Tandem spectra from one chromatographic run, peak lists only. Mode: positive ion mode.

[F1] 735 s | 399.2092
|m/e|RA|
|:-:|:-:|
|97.963|309|
|137.080|350|
|147.116|1049|
|150.125|251|
|156.139|350|
|211.095|268|
|217.153|274|
|235.200|303|
|240.001|280|
|243.094|291|
|286.941|350|
|311.306|251|
|316.961|338|
|332.957|384|
|333.960|326|
|336.989|384|
|339.955|256|
|339.988|420|
|347.129|384|
|356.142|355|
|356.318|425|
|366.157|344|
|376.664|402|
|378.009|373|
|385.660|297|
|387.006|262|
|397.288|291|
|399.211|9999|

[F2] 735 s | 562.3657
|m/e|RA|
|:-:|:-:|
|160.123|457|
|175.959|746|
|215.122|518|
|244.966|734|
|270.981|505|
|387.915|602|
|393.943|505|
|423.999|433|
|452.747|818|
|491.705|469|
|493.313|481|
|503.278|842|
|505.343|541|
|507.820|529|
|515.956|590|
|517.843|433|
|528.321|674|
|547.331|493|
|551.894|890|
|559.091|638|
|559.337|481|
|559.415|3513|
|560.074|914|
|560.305|469|
|560.379|554|
|560.417|1986|
|560.573|602|
|562.368|9999|

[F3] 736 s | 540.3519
|m/e|RA|
|:-:|:-:|
|165.973|715|
|188.061|659|
|200.952|645|
|254.283|603|
|262.953|547|
|270.280|617|
|336.919|757|
|337.925|547|
|342.889|603|
|351.224|912|
|365.118|743|
|380.181|645|
|428.857|603|
|453.853|659|
|461.294|561|
|479.980|771|
|492.544|631|
|507.326|561|
|514.781|785|
|515.802|771|
|518.550|729|
|525.740|701|
|535.007|701|
|537.607|533|
|538.294|814|
|538.396|1023|
|538.562|771|
|540.355|9999|

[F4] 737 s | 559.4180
|m/e|RA|
|:-:|:-:|
|135.001|1572|
|173.075|851|
|256.264|4738|
|259.088|895|
|259.940|851|
|268.889|1092|
|288.914|1398|
|321.170|1005|
|325.205|1135|
|332.231|1266|
|334.953|1026|
|379.161|983|
|423.929|1179|
|445.077|1222|
|475.335|1113|
|495.499|961|
|501.324|851|
|507.335|1420|
|509.489|873|
|513.135|873|
|529.241|1070|
|539.528|1332|
|549.009|1222|
|556.833|1005|
|557.340|983|
|557.369|1398|
|557.425|939|
|559.419|9999|

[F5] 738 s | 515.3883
|m/e|RA|
|:-:|:-:|
|135.007|888|
|164.142|586|
|212.230|888|
|213.238|1332|
|215.131|817|
|244.974|675|
|275.904|906|
|308.035|710|
|319.282|728|
|329.219|763|
|403.976|817|
|413.836|710|
|425.320|675|
|429.158|870|
|442.101|657|
|448.771|1155|
|449.733|870|
|467.935|888|
|469.340|923|
|476.316|977|
|477.332|1083|
|492.730|640|
|496.652|870|
|497.330|941|
|511.733|675|
|512.959|817|
|513.373|888|
|515.391|9999|

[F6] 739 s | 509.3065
|m/e|RA|
|:-:|:-:|
|135.000|687|
|187.977|750|
|194.944|825|
|218.069|700|
|220.932|625|
|226.954|650|
|235.952|500|
|240.264|562|
|256.299|487|
|270.307|725|
|343.232|562|
|345.829|575|
|357.003|525|
|359.266|500|
|392.842|587|
|442.281|512|
|449.324|550|
|450.320|525|
|457.307|762|
|467.320|575|
|471.286|737|
|481.822|650|
|485.323|712|
|494.317|600|
|506.323|550|
|507.314|687|
|507.412|500|
|509.308|9999|

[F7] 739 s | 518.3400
|m/e|RA|
|:-:|:-:|
|135.005|597|
|144.078|859|
|206.103|829|
|236.928|815|
|285.110|961|
|290.923|815|
|297.824|699|
|302.804|786|
|356.318|699|
|366.298|757|
|400.289|931|
|427.864|539|
|433.096|539|
|444.850|611|
|447.895|495|
|474.303|829|
|475.995|742|
|479.278|684|
|479.352|757|
|479.679|509|
|480.329|539|
|481.228|524|
|481.381|655|
|515.385|3071|
|515.527|495|
|516.393|1077|
|516.463|786|
|518.341|9999|

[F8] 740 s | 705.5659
|m/e|RA|
|:-:|:-:|
|135.001|402|
|169.084|560|
|184.071|2905|
|185.077|945|
|236.891|648|
|286.911|472|
|359.209|490|
|365.138|779|
|365.302|9999|
|366.305|1304|
|368.312|499|
|389.296|411|
|440.299|420|
|451.956|429|
|482.338|420|
|486.951|437|
|505.101|402|
|535.408|490|
|542.138|455|
|563.540|1373|
|564.547|604|
|602.020|717|
|647.671|420|
|659.501|464|
|680.820|411|
|685.564|411|
|703.490|726|
|703.572|420|

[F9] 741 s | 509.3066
|m/e|RA|
|:-:|:-:|
|150.967|545|
|181.150|457|
|204.025|654|
|233.189|534|
|281.817|457|
|282.318|545|
|301.203|730|
|310.194|468|
|330.818|719|
|331.209|577|
|355.283|621|
|356.146|403|
|356.901|676|
|365.308|512|
|382.291|490|
|386.267|512|
|404.970|501|
|413.331|446|
|419.333|555|
|462.326|534|
|469.332|490|
|471.054|436|
|471.308|403|
|485.091|621|
|493.544|566|
|507.408|414|
|507.478|490|
|509.309|9999|

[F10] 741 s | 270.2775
|m/e|RA|
|:-:|:-:|
|97.100|774|
|119.083|1150|
|147.075|615|
|149.134|814|
|184.887|912|
|208.191|893|
|220.161|1290|
|251.239|853|
|270.280|9999|

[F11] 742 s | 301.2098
|m/e|RA|
|:-:|:-:|
|103.075|504|
|106.015|547|
|109.088|470|
|110.106|444|
|117.092|513|
|125.131|538|
|131.100|419|
|162.910|436|
|202.184|197|
|211.113|393|
|222.230|342|
|239.231|504|
|239.946|282|
|240.240|786|
|241.243|513|
|257.251|983|
|258.253|1222|
|259.246|632|
|261.001|222|
|264.235|308|
|275.250|513|
|276.249|436|
|283.265|453|
|299.344|598|
|301.211|9999|

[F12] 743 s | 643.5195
|m/e|RA|
|:-:|:-:|
|160.973|1114|
|173.083|1295|
|191.136|1659|
|200.141|1273|
|216.939|1068|
|242.093|1363|
|243.135|1500|
|259.210|1136|
|299.131|1273|
|301.158|1205|
|301.211|9999|
|302.214|1954|
|302.250|1455|
|303.220|1659|
|319.218|1136|
|325.148|1273|
|355.001|1432|
|359.225|1227|
|365.301|6454|
|366.310|1817|
|381.214|1363|
|381.265|1363|
|390.086|1182|
|400.074|1182|
|515.396|1409|
|578.278|1227|
|614.221|1250|
|641.422|1999|

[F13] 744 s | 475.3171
|m/e|RA|
|:-:|:-:|
|116.054|978|
|129.986|1051|
|135.002|1957|
|136.110|797|
|185.131|887|
|213.183|815|
|245.206|942|
|252.932|996|
|270.980|707|
|271.246|688|
|275.151|924|
|306.176|1177|
|322.913|797|
|331.205|1014|
|332.271|724|
|337.296|761|
|407.311|688|
|408.896|707|
|431.263|833|
|435.211|761|
|435.262|870|
|437.274|724|
|437.343|707|
|467.479|652|
|473.298|1739|
|473.378|815|
|473.783|1123|
|475.321|9999|

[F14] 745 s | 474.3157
|m/e|RA|
|:-:|:-:|
|107.962|1185|
|128.957|1098|
|135.000|1359|
|137.129|1445|
|162.948|1473|
|172.110|1185|
|191.053|1359|
|201.040|1648|
|270.979|1300|
|315.191|1300|
|335.879|1011|
|336.938|1041|
|365.959|1272|
|368.189|1561|
|371.251|1676|
|393.276|1214|
|404.929|1069|
|418.180|1300|
|432.285|1041|
|453.976|1098|
|459.271|1011|
|471.109|1098|
|471.297|1329|
|471.386|1416|
|472.108|1445|
|472.337|2629|
|472.365|1243|
|474.317|9999|

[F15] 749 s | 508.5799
|m/e|RA|
|:-:|:-:|
|135.000|1014|
|172.118|1014|
|184.073|790|
|208.122|773|
|214.116|1031|
|254.092|876|
|254.286|773|
|270.978|911|
|279.067|773|
|290.971|721|
|303.886|773|
|304.959|997|
|321.313|1168|
|327.233|1083|
|352.889|825|
|353.290|756|
|380.243|842|
|390.298|893|
|414.152|911|
|421.324|859|
|440.295|997|
|440.914|842|
|464.502|807|
|471.295|911|
|472.415|1014|
|504.878|739|
|506.188|1289|
|508.579|9999|

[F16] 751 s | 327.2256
|m/e|RA|
|:-:|:-:|
|119.088|468|
|135.021|384|
|163.152|572|
|177.160|572|
|189.116|603|
|200.172|696|
|207.098|530|
|227.188|551|
|228.200|270|
|241.110|426|
|248.240|437|
|266.261|1902|
|267.259|364|
|269.045|384|
|271.243|416|
|283.105|333|
|284.263|468|
|284.288|364|
|285.281|333|
|285.301|572|
|286.303|582|
|324.779|416|
|324.833|312|
|325.166|416|
|325.209|644|
|325.276|821|
|327.228|9999|

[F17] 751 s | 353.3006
|m/e|RA|
|:-:|:-:|
|99.059|1302|
|104.106|1366|
|111.108|1722|
|115.053|1492|
|124.995|1092|
|165.123|1092|
|184.074|903|
|213.136|945|
|217.156|567|
|253.287|1533|
|295.278|861|
|297.186|987|
|299.138|987|
|303.231|861|
|311.234|1660|
|312.333|735|
|313.288|945|
|323.242|924|
|329.252|1302|
|331.311|1050|
|349.700|504|
|351.183|735|
|351.250|1008|
|351.302|588|
|353.303|9999|

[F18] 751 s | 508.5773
|m/e|RA|
|:-:|:-:|
|135.121|828|
|171.995|892|
|175.991|934|
|195.116|955|
|256.299|955|
|269.222|1040|
|270.317|2590|
|270.981|1125|
|288.042|849|
|302.791|764|
|304.952|1125|
|323.077|1167|
|343.156|1146|
|346.785|764|
|354.177|849|
|354.203|1338|
|365.312|934|
|369.776|1252|
|421.316|870|
|437.881|998|
|442.918|1210|
|447.996|892|
|448.358|849|
|465.326|1104|
|481.211|1146|
|492.801|1040|
|503.078|1040|
|508.579|9999|

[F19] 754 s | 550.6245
|m/e|RA|
|:-:|:-:|
|109.076|404|
|109.103|421|
|123.901|313|
|147.107|487|
|173.077|1543|
|184.893|272|
|218.919|569|
|229.049|305|
|256.261|454|
|264.269|305|
|298.348|833|
|308.888|478|
|317.142|305|
|323.224|347|
|354.319|380|
|372.921|297|
|456.350|561|
|479.327|347|
|489.357|413|
|507.273|338|
|509.322|495|
|511.937|363|
|518.499|594|
|536.491|338|
|548.282|371|
|548.450|322|
|548.595|388|
|550.627|9999|

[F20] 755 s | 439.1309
|m/e|RA|
|:-:|:-:|
|107.965|1026|
|116.049|2219|
|140.140|1527|
|147.114|1241|
|172.113|2386|
|186.887|1050|
|191.147|835|
|204.089|1599|
|206.100|1026|
|206.918|883|
|212.238|1456|
|247.246|1289|
|258.279|1384|
|263.137|835|
|286.308|1050|
|357.138|1527|
|375.196|1026|
|379.165|1002|
|383.284|1456|
|396.282|931|
|400.194|1122|
|418.299|978|
|430.817|859|
|435.901|931|
|436.283|1241|
|437.244|1957|
|437.333|2768|
|439.130|9999|

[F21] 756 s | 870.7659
|m/e|RA|
|:-:|:-:|
|172.115|774|
|184.073|998|
|193.153|774|
|197.979|792|
|218.916|929|
|257.936|792|
|324.944|895|
|341.204|792|
|359.051|1102|
|364.901|1050|
|439.131|1704|
|465.240|947|
|487.022|792|
|493.336|861|
|494.340|843|
|494.565|9999|
|495.301|1136|
|495.568|5766|
|496.280|912|
|507.179|878|
|510.573|1119|
|510.920|895|
|557.304|878|
|558.902|981|
|559.524|1789|
|559.553|1876|
|688.616|929|
|739.573|1016|

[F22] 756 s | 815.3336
|m/e|RA|
|:-:|:-:|
|116.053|1352|
|117.052|338|
|124.999|324|
|140.145|420|
|172.115|3967|
|184.074|6567|
|185.078|641|
|285.031|359|
|287.027|317|
|382.061|637|
|439.132|9999|
|440.133|2673|
|441.131|6225|
|442.132|950|
|443.125|473|
|811.617|334|
|813.684|2178|

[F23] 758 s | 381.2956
|m/e|RA|
|:-:|:-:|
|109.102|912|
|127.116|1159|
|151.131|819|
|171.000|834|
|175.993|649|
|197.984|1066|
|213.043|603|
|225.084|433|
|226.954|1051|
|235.900|742|
|243.946|649|
|264.954|757|
|281.116|665|
|294.314|587|
|295.196|834|
|306.288|696|
|315.229|1005|
|334.109|804|
|337.344|696|
|339.214|665|
|340.219|618|
|341.174|479|
|342.208|556|
|365.346|943|
|379.297|897|
|381.297|9999|

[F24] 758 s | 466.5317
|m/e|RA|
|:-:|:-:|
|135.004|1692|
|149.056|856|
|161.021|1306|
|166.995|1263|
|180.928|1434|
|209.056|1199|
|214.256|1349|
|226.184|1006|
|229.202|1199|
|233.154|1049|
|240.248|878|
|242.285|1434|
|243.278|1049|
|258.182|1135|
|260.952|1092|
|279.812|685|
|330.083|1349|
|330.901|1499|
|433.299|643|
|450.299|985|
|451.347|1070|
|452.324|1328|
|464.348|643|
|464.416|578|
|464.524|749|
|466.533|9999|

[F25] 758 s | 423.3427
|m/e|RA|
|:-:|:-:|
|105.066|1084|
|123.118|748|
|135.000|822|
|167.056|1140|
|184.890|673|
|213.000|804|
|220.938|897|
|226.963|916|
|251.170|635|
|264.269|841|
|293.226|1028|
|293.836|1084|
|321.134|972|
|338.958|1066|
|353.300|691|
|354.270|635|
|356.037|654|
|385.236|767|
|389.292|710|
|402.738|785|
|403.233|1028|
|403.289|542|
|406.340|841|
|421.279|449|
|421.314|897|
|421.352|916|
|423.343|9999|

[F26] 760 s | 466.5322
|m/e|RA|
|:-:|:-:|
|125.983|504|
|169.105|834|
|214.259|677|
|242.287|1197|
|244.972|992|
|247.868|567|
|256.994|803|
|270.978|1071|
|283.185|866|
|289.980|913|
|291.310|771|
|321.227|1213|
|329.133|709|
|351.668|362|
|413.302|1008|
|419.137|598|
|423.278|456|
|427.302|630|
|427.823|1008|
|431.304|567|
|434.331|740|
|464.124|850|
|464.343|567|
|464.494|662|
|464.751|630|
|466.533|9999|

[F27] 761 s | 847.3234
|m/e|RA|
|:-:|:-:|
|116.052|473|
|128.143|561|
|156.137|1258|
|172.114|4165|
|173.119|434|
|184.074|331|
|226.947|309|
|268.026|317|
|286.036|306|
|352.106|1011|
|354.103|615|
|395.159|881|
|397.156|680|
|455.127|9999|
|456.129|2196|
|457.125|5512|
|458.128|966|
|471.100|694|
|472.106|541|
|473.106|499|
|659.211|351|
|847.322|1391|

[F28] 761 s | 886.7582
|m/e|RA|
|:-:|:-:|
|135.005|759|
|146.988|623|
|172.115|940|
|226.954|600|
|270.978|612|
|280.175|589|
|283.031|555|
|287.006|951|
|291.249|657|
|320.820|589|
|415.165|589|
|415.208|827|
|416.196|1008|
|447.379|702|
|452.527|657|
|466.537|555|
|494.566|9999|
|495.172|702|
|495.568|3840|
|496.571|1144|
|499.106|589|
|522.596|838|
|680.883|600|
|725.552|612|
|746.908|623|
|815.302|657|
|823.009|566|
|837.056|634|

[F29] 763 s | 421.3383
|m/e|RA|
|:-:|:-:|
|148.942|940|
|158.964|1068|
|172.115|2715|
|173.135|918|
|184.076|1389|
|213.107|1089|
|216.925|1068|
|238.038|918|
|254.238|1324|
|256.143|876|
|272.990|1089|
|283.242|1218|
|283.282|1089|
|298.113|1432|
|310.310|1132|
|318.024|1111|
|319.030|918|
|331.219|940|
|359.213|961|
|362.188|876|
|373.921|918|
|382.074|2307|
|383.249|1304|
|400.086|2051|
|402.061|1111|
|419.262|918|
|419.752|1025|
|421.343|9999|

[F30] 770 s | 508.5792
|m/e|RA|
|:-:|:-:|
|138.126|505|
|138.908|452|
|243.114|452|
|256.274|527|
|256.302|516|
|268.266|548|
|269.228|559|
|272.336|484|
|287.978|527|
|288.917|559|
|306.881|731|
|321.677|710|
|369.880|527|
|374.811|688|
|378.335|720|
|379.328|581|
|409.407|527|
|425.123|452|
|426.257|666|
|465.326|484|
|471.101|581|
|471.278|538|
|488.846|677|
|505.258|613|
|505.317|548|
|506.503|559|
|506.539|591|
|508.581|9999|

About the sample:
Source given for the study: mixed oral bacterial isolates
MS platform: maXis
Sample: material: biofilm extract
Study: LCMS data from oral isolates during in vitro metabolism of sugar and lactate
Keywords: oral bacteria
Accession: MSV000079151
